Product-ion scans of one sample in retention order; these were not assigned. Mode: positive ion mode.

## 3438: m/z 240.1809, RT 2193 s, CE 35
m/z 88.9641 (11%)  132.9922 (28%)  177.0497 (5%)  195.0884 (100%)  196.1694 (5%).

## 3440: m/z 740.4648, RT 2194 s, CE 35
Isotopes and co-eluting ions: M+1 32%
m/z 353.1163 (6%)  720.4418 (4%)  723.1838 (100%)  724.2306 (29%).

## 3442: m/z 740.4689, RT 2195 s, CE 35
m/z 353.0621 (5%)  441.0692 (6%)  617.3335 (4%)  692.7808 (4%)  720.6610 (5%)  723.1190 (100%)  724.1779 (27%).

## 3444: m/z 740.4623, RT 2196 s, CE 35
m/z 353.1432 (4%)  441.1142 (5%)  485.2168 (5%)  591.3069 (5%)  679.2266 (7%)  692.8416 (5%)  723.1567 (100%)  724.2421 (22%).

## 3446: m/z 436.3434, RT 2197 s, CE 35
m/z 390.8983 (100%)  392.0478 (10%)  417.1436 (5%).

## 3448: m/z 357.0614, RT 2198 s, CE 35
m/z 325.0593 (13%)  339.0612 (100%)  340.0403 (27%)  340.9691 (16%)  342.1166 (5%).

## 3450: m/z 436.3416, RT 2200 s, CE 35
m/z 303.0367 (4%)  390.9524 (100%)  392.0207 (12%).

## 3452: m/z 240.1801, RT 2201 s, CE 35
m/z 88.9842 (12%)  133.0049 (26%)  177.0230 (6%)  195.0773 (100%)  196.1964 (5%).

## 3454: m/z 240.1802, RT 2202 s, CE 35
m/z 89.0765 (12%)  133.0881 (31%)  177.0462 (7%)  195.0208 (100%)  196.0786 (5%).

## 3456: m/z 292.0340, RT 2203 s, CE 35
m/z 245.1932 (6%)  250.9253 (100%)  275.1365 (5%).

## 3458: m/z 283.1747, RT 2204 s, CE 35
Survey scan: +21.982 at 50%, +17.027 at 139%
m/z 133.0539 (7%)  177.0726 (5%)  239.1062 (100%).

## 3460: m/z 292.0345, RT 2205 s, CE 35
m/z 245.1126 (4%)  250.9285 (100%).

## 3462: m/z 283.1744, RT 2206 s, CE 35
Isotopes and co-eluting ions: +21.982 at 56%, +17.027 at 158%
m/z 133.0912 (7%)  177.0377 (5%)  239.1300 (100%).

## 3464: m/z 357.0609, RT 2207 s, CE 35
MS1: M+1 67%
m/z 325.0281 (13%)  339.0308 (100%)  340.0018 (30%)  340.9230 (17%)  341.9656 (5%).

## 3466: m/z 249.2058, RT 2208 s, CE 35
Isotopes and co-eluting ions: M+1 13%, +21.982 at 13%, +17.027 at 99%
m/z 100.9512 (7%)  115.0098 (32%)  117.0979 (12%)  173.0011 (100%)  174.0595 (12%)  174.9778 (8%)  205.0032 (11%)  230.9751 (6%).

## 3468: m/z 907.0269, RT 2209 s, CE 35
m/z 341.1230 (25%)  618.2577 (30%)  644.0873 (76%)  828.7473 (82%)  836.6210 (31%)  838.8478 (43%)  852.2686 (47%)  859.3005 (51%)  860.2496 (58%)  860.8668 (100%)  862.6960 (29%)  870.7898 (31%)  887.8615 (58%)  888.7341 (25%).

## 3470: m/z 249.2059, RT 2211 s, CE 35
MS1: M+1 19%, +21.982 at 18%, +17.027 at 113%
m/z 101.0494 (7%)  115.0048 (32%)  116.9999 (12%)  172.9790 (100%)  174.0148 (11%)  175.0609 (7%)  205.0881 (11%)  230.9218 (4%).

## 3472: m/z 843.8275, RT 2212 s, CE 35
m/z 648.6354 (27%)  708.5873 (20%)  729.3972 (25%)  733.8246 (25%)  784.9030 (21%)  786.0875 (34%)  788.2205 (31%)  796.8149 (100%)  797.5968 (66%)  798.6133 (21%)  815.7872 (34%)  822.6122 (41%)  824.7987 (31%)  833.2668 (17%).

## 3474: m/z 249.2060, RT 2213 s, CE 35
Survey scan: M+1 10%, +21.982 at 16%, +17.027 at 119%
m/z 100.9844 (5%)  114.9651 (32%)  117.0920 (11%)  172.9842 (100%)  173.9899 (12%)  174.9496 (9%)  205.0284 (12%).

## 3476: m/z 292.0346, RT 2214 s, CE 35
m/z 245.0905 (6%)  250.8955 (100%).

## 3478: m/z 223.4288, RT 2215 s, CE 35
m/z 207.0396 (100%).

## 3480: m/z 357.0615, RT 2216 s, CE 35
m/z 325.1201 (11%)  339.0397 (100%)  340.0189 (32%)  340.9268 (16%)  342.0516 (4%).

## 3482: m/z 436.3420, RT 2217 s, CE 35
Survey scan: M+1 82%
m/z 390.9298 (100%)  392.0362 (14%).

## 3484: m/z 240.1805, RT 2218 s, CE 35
m/z 89.0841 (11%)  133.0015 (29%)  177.0850 (6%)  195.0741 (100%)  196.2438 (7%).

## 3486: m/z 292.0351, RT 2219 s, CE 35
m/z 245.1684 (5%)  251.0452 (100%).

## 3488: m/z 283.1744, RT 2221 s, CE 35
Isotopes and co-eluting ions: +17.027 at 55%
m/z 88.9921 (4%)  133.0677 (7%)  177.1055 (5%)  239.1354 (100%).

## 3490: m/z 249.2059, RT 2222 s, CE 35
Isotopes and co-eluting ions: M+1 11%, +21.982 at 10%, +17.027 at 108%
m/z 101.0195 (5%)  115.0110 (33%)  117.0111 (14%)  173.0207 (100%)  174.0641 (12%)  174.9888 (9%)  204.9578 (9%)  230.9111 (4%).

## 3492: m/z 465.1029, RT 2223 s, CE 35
m/z 303.0786 (100%).

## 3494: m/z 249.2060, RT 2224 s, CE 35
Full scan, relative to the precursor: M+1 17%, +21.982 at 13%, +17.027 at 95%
m/z 100.9137 (6%)  114.9665 (34%)  116.9705 (11%)  172.9731 (100%)  174.0351 (14%)  175.1103 (6%)  205.0173 (12%)  231.0032 (5%).

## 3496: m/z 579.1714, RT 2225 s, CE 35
m/z 287.1143 (7%)  433.0127 (100%).

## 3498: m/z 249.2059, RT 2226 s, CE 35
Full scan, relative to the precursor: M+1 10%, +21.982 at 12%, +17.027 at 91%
m/z 100.9634 (8%)  114.9768 (36%)  116.9779 (14%)  172.9427 (100%)  174.0260 (14%)  174.9316 (8%)  205.0915 (11%)  231.0258 (4%).

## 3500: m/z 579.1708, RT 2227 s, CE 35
m/z 287.0433 (9%)  432.9782 (100%)  434.0378 (6%).

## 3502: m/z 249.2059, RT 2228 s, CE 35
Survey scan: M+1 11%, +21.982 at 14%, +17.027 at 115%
m/z 100.9799 (6%)  114.9623 (37%)  117.0625 (12%)  173.0236 (100%)  174.0516 (11%)  174.9803 (7%)  204.9832 (10%)  230.9790 (6%).

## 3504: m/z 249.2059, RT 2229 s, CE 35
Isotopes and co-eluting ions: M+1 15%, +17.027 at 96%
m/z 100.9460 (5%)  114.9432 (35%)  116.1574 (4%)  117.0763 (14%)  173.0105 (100%)  174.0383 (12%)  174.9645 (9%)  205.0779 (7%)  230.9544 (6%).

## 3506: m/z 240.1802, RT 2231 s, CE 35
m/z 89.0899 (15%)  133.0142 (29%)  177.0828 (7%)  195.1185 (100%)  196.1822 (6%).

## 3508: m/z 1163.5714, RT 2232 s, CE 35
m/z 607.4534 (51%)  773.2279 (21%)  912.6925 (17%)  1008.3912 (13%)  1012.5781 (23%)  1027.2699 (13%)  1028.0601 (100%)  1030.9277 (15%)  1048.3777 (37%)  1089.5684 (31%)  1091.1534 (29%)  1115.0187 (15%)  1117.2028 (30%)  1119.2050 (31%).

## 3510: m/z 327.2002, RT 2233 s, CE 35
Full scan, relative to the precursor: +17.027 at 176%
m/z 133.0070 (7%)  283.0955 (100%).

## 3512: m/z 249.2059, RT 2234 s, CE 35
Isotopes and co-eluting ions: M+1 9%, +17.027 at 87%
m/z 101.0056 (5%)  114.9296 (34%)  116.9670 (14%)  172.9324 (100%)  174.0356 (11%)  174.9834 (8%)  204.9985 (6%)  230.9173 (5%).

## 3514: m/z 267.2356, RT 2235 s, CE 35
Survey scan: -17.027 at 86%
m/z 249.0405 (100%)  250.0979 (8%).

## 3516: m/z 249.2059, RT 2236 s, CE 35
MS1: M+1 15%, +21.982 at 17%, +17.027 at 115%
m/z 101.0229 (6%)  114.9907 (33%)  117.1044 (14%)  172.9714 (100%)  173.9919 (12%)  175.0416 (5%)  205.0459 (9%)  231.0076 (5%).

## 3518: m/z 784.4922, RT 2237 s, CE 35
m/z 353.0562 (6%)  723.2626 (6%)  736.9515 (7%)  737.7690 (6%)  767.2207 (100%)  768.3878 (17%).

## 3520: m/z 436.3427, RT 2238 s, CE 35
m/z 303.0307 (4%)  390.9442 (100%)  391.9928 (10%).

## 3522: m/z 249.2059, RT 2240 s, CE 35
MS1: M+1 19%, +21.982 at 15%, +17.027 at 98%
m/z 101.0536 (6%)  115.0197 (29%)  116.9512 (11%)  173.0250 (100%)  173.9762 (11%)  174.9695 (8%)  205.0703 (9%)  230.9502 (5%).

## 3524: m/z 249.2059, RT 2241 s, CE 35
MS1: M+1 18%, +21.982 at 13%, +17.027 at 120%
m/z 101.0278 (8%)  114.9634 (33%)  116.9712 (15%)  173.0308 (100%)  174.0170 (12%)  174.9824 (8%)  204.9911 (11%)  230.9943 (6%).

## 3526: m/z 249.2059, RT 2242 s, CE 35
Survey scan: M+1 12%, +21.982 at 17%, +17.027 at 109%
m/z 101.0885 (6%)  114.9590 (33%)  117.0745 (12%)  172.9832 (100%)  174.0088 (11%)  174.9584 (6%)  205.0838 (8%)  231.0095 (5%).

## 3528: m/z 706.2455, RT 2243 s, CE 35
m/z 559.4392 (23%)  620.3640 (25%)  626.4448 (41%)  649.7275 (37%)  658.8569 (100%)  659.8309 (53%)  660.9511 (67%)  669.8311 (43%)  682.5540 (33%)  683.2423 (31%)  684.9608 (26%)  686.1866 (31%)  688.3192 (35%)  689.2297 (25%).

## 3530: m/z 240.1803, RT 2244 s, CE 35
m/z 89.0767 (12%)  133.0273 (32%)  177.1158 (6%)  195.1058 (100%)  196.0759 (7%).

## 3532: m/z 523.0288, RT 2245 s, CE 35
m/z 339.1588 (5%)  357.0191 (100%)  430.9664 (9%)  476.2555 (5%)  476.9417 (9%)  504.1250 (12%)  505.0909 (12%).

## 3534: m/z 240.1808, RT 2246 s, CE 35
m/z 89.0361 (12%)  133.0105 (28%)  177.1477 (6%)  195.0528 (100%)  196.1792 (6%).

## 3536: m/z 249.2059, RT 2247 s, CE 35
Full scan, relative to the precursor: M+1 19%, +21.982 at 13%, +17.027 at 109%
m/z 100.9875 (6%)  114.9969 (32%)  116.9300 (12%)  173.0204 (100%)  174.0154 (10%)  174.9674 (7%)  205.0279 (7%)  230.9622 (5%).

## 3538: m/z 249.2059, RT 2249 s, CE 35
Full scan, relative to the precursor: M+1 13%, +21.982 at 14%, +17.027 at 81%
m/z 101.0074 (6%)  114.9717 (36%)  117.1151 (12%)  172.9719 (100%)  174.0694 (12%)  175.0067 (8%)  205.1137 (10%)  231.1161 (6%).

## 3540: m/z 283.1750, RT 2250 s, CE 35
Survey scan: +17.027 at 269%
m/z 133.0271 (8%)  177.0533 (6%)  239.0960 (100%).

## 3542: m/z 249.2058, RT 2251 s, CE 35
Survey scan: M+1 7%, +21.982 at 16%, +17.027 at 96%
m/z 101.1059 (7%)  114.9946 (31%)  116.9485 (13%)  172.9876 (100%)  173.9838 (10%)  174.9465 (7%)  205.0462 (9%)  230.9461 (5%).

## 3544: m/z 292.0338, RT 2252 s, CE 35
m/z 245.0183 (6%)  251.0179 (100%).

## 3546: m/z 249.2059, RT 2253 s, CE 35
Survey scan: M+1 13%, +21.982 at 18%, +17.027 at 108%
m/z 101.0214 (7%)  114.9781 (33%)  117.0316 (12%)  173.0075 (100%)  174.0476 (12%)  175.0942 (8%)  205.1080 (10%)  231.0323 (5%).

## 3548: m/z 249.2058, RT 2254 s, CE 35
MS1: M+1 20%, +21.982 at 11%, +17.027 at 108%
m/z 101.1107 (5%)  115.0257 (34%)  117.1363 (15%)  173.0372 (100%)  174.1340 (10%)  175.0112 (10%)  205.0461 (10%)  230.9998 (6%).

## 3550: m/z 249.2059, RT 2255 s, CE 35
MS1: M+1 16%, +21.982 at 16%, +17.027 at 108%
m/z 101.0018 (6%)  114.9678 (30%)  116.9513 (12%)  172.9691 (100%)  173.9853 (10%)  174.9981 (7%)  204.9338 (8%)  230.9792 (4%).

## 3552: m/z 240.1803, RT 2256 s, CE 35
m/z 89.0055 (12%)  133.0359 (26%)  177.1257 (5%)  195.0671 (100%)  196.1257 (5%).

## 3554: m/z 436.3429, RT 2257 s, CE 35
m/z 390.8975 (100%)  391.8701 (10%).

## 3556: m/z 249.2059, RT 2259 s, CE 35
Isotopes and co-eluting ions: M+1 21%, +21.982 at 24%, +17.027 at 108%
m/z 100.9450 (6%)  114.9555 (35%)  117.0160 (12%)  172.9811 (100%)  173.9997 (10%)  175.0292 (7%)  205.0909 (7%)  230.9183 (5%).

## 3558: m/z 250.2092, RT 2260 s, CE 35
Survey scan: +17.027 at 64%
m/z 101.0406 (6%)  114.9995 (34%)  117.0702 (12%)  172.9780 (100%)  173.9887 (10%)  174.9921 (8%)  205.0389 (8%)  230.9442 (5%).

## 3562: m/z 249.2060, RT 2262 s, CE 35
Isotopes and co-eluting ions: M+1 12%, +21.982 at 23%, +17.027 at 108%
m/z 101.1290 (6%)  114.9694 (34%)  116.9574 (11%)  172.9294 (100%)  174.0207 (12%)  174.9079 (8%)  205.0957 (7%)  230.9300 (4%).

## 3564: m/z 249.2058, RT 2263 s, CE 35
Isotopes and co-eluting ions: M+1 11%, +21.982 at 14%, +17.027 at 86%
m/z 101.0258 (6%)  114.9680 (30%)  117.0220 (16%)  172.9935 (100%)  174.0308 (14%)  174.9357 (7%).

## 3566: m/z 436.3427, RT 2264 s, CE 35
m/z 390.9248 (100%)  392.0418 (10%).

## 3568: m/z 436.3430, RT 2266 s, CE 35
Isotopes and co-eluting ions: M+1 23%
m/z 303.1494 (4%)  390.3922 (18%)  391.0029 (100%)  391.9342 (14%).

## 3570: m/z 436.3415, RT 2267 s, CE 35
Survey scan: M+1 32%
m/z 390.9614 (100%)  392.0609 (8%).

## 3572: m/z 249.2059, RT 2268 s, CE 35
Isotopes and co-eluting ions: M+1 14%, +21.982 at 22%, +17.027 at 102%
m/z 101.0555 (6%)  114.9961 (31%)  117.0770 (14%)  172.9879 (100%)  174.0260 (14%)  174.9836 (7%)  230.9825 (6%).

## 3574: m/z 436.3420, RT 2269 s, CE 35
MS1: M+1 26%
m/z 390.9774 (100%)  391.9865 (10%).

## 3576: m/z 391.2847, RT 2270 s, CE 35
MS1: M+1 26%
m/z 148.9727 (100%)  166.9349 (23%)  260.1089 (5%)  260.8002 (7%)  278.9958 (36%)  349.7939 (6%)  373.0852 (8%).

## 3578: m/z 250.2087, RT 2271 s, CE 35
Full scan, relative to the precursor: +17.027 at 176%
m/z 100.9716 (6%)  114.9387 (32%)  117.0236 (13%)  172.9547 (100%)  174.0356 (12%)  175.0184 (7%)  231.0236 (5%).

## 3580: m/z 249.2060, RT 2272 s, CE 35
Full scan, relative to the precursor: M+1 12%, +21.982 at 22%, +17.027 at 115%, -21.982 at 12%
m/z 101.0467 (5%)  114.9838 (34%)  116.9736 (13%)  172.9628 (100%)  173.9797 (10%)  174.8725 (6%)  230.9780 (4%).

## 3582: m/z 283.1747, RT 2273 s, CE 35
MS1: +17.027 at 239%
m/z 89.0209 (6%)  133.0962 (10%)  177.0894 (8%)  239.0840 (100%).

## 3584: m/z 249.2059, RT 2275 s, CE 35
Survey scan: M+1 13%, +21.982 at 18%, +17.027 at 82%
m/z 101.0761 (6%)  114.9953 (31%)  117.1003 (12%)  173.0008 (100%)  174.0196 (11%)  175.0036 (7%)  230.9956 (5%).

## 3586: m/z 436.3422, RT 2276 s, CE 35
m/z 390.4412 (10%)  391.0521 (100%)  392.0782 (11%).

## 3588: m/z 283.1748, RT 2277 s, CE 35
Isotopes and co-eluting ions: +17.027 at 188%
m/z 88.9725 (5%)  133.0755 (10%)  177.0645 (7%)  239.0606 (100%).

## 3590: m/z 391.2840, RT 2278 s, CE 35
m/z 149.0069 (100%)  150.0652 (5%)  166.9448 (22%)  278.8887 (32%)  372.1482 (5%)  373.1349 (8%).

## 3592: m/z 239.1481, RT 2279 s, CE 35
m/z 89.0800 (19%)  133.0889 (43%)  177.0461 (8%)  192.9285 (5%)  195.0746 (100%).

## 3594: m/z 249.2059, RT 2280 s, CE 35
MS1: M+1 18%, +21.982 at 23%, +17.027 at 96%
m/z 101.0605 (6%)  114.9616 (35%)  117.0571 (13%)  172.9593 (100%)  174.1065 (12%)  174.9629 (8%)  230.9880 (5%).

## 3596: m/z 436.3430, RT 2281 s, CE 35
m/z 303.0231 (5%)  390.9230 (100%)  391.9681 (9%).

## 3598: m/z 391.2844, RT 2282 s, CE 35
m/z 148.9601 (100%)  166.9982 (20%)  279.0136 (29%)  350.0202 (6%)  350.9294 (5%)  373.3188 (5%).

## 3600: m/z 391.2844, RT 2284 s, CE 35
m/z 148.9851 (100%)  150.0970 (7%)  166.8490 (25%)  260.7119 (10%)  278.9006 (30%)  349.9778 (5%)  373.3144 (7%).

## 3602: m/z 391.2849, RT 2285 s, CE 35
m/z 149.0262 (100%)  150.1273 (4%)  166.9747 (19%)  260.0601 (5%)  260.7961 (5%)  278.9100 (32%)  373.1459 (8%).

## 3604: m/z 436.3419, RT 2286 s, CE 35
m/z 390.8965 (100%)  392.1564 (10%).

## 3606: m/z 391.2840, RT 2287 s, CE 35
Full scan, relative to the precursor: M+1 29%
m/z 149.1096 (100%)  150.1320 (7%)  166.9793 (28%)  278.8891 (30%)  349.9435 (5%)  373.1381 (8%).

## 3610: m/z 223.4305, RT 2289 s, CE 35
m/z 207.0570 (100%).

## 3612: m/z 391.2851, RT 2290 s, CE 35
m/z 149.0270 (100%)  150.0947 (7%)  166.9471 (24%)  278.8882 (34%)  280.1329 (5%)  349.8315 (6%)  372.3683 (5%)  373.1552 (8%).

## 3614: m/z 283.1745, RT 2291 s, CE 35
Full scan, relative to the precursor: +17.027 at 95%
m/z 89.0370 (4%)  133.0690 (8%)  177.0309 (5%)  239.0829 (100%).

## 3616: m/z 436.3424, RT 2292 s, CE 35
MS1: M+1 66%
m/z 303.0793 (4%)  390.9238 (100%)  391.9921 (9%).

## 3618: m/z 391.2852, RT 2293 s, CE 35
m/z 148.9919 (100%)  150.0297 (5%)  166.9028 (27%)  278.9064 (31%)  349.7620 (8%)  372.2787 (4%)  373.2592 (9%).

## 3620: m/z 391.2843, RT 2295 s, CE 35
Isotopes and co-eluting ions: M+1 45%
m/z 149.0210 (100%)  150.0300 (5%)  166.9378 (25%)  278.9336 (29%)  349.8956 (5%)  373.1093 (9%).

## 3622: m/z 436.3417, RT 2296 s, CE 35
m/z 390.9334 (100%)  392.0219 (10%).

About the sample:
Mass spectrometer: LTQ-FT (Thermo Fisher Scientific)
Sample: blank injection
Dataset: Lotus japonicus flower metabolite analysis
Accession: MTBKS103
